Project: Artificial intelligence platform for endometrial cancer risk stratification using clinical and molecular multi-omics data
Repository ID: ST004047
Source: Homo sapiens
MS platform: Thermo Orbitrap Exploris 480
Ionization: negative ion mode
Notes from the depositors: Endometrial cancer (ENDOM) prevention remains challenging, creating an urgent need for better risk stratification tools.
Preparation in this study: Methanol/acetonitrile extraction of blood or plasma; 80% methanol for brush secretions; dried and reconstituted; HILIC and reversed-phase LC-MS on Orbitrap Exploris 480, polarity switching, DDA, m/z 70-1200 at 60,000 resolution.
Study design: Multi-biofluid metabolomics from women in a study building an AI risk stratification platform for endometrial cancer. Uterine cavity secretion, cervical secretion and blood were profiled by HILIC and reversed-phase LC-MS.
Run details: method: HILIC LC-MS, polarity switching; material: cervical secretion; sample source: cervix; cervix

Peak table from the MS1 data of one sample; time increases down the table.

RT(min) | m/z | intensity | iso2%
1.64 | 123.020 | 2.2e5 | -
1.64 | 223.028 | 2.0e5 | -
1.65 | 551.386 | 3.3e5 | -
1.65 | 946.578 | 3.0e5 | -
1.65 | 167.010 | 2.0e5 | -
1.66 | 84.009 | 7.4e5 | -
1.66 | 177.034 | 5.6e5 | -
1.66 | 896.600 | 5.1e5 | -
1.66 | 318.083 | 2.8e5 | -
1.66 | 284.223 | 2.1e5 | -
1.66 | 167.119 | 1.9e5 | -
1.67 | 276.066 | 8.2e5 | -
1.67 | 867.549 | 3.3e5 | -
1.67 | 428.277 | 3.0e5 | -
1.67 | 484.344 | 2.9e5 | -
1.67 | 145.014 | 2.2e5 | -
1.69 | 790.539 | 2.9e6 | -
1.69 | 826.598 | 8.0e5 | -
1.69 | 926.591 | 5.6e5 | -
1.69 | 389.091 | 4.3e5 | -
1.70 | 199.098 | 2.7e5 | -
1.70 | 298.156 | 2.4e5 | -
1.70 | 216.124 | 2.0e5 | -
1.70 | 185.082 | 1.9e5 | -
1.70 | 256.119 | 1.7e5 | -
1.71 | 892.566 | 1.0e6 | -
1.71 | 87.005 | 5.5e5 | -
1.71 | 298.070 | 2.8e5 | -
1.71 | 202.117 | 2.4e5 | -
1.71 | 143.035 | 2.1e5 | -
1.71 | 278.045 | 2.1e5 | -
1.71 | 116.934 | 1.7e5 | -
1.72 | 894.580 | 5.8e5 | -
1.72 | 880.606 | 2.0e5 | -
1.72 | 230.024 | 1.7e5 | -
1.73 | 897.605 | 3.3e5 | -
1.73 | 343.995 | 2.1e5 | -
1.74 | 788.523 | 9.0e5 | -
1.74 | 720.498 | 5.2e5 | -
1.74 | 161.009 | 3.8e5 | -
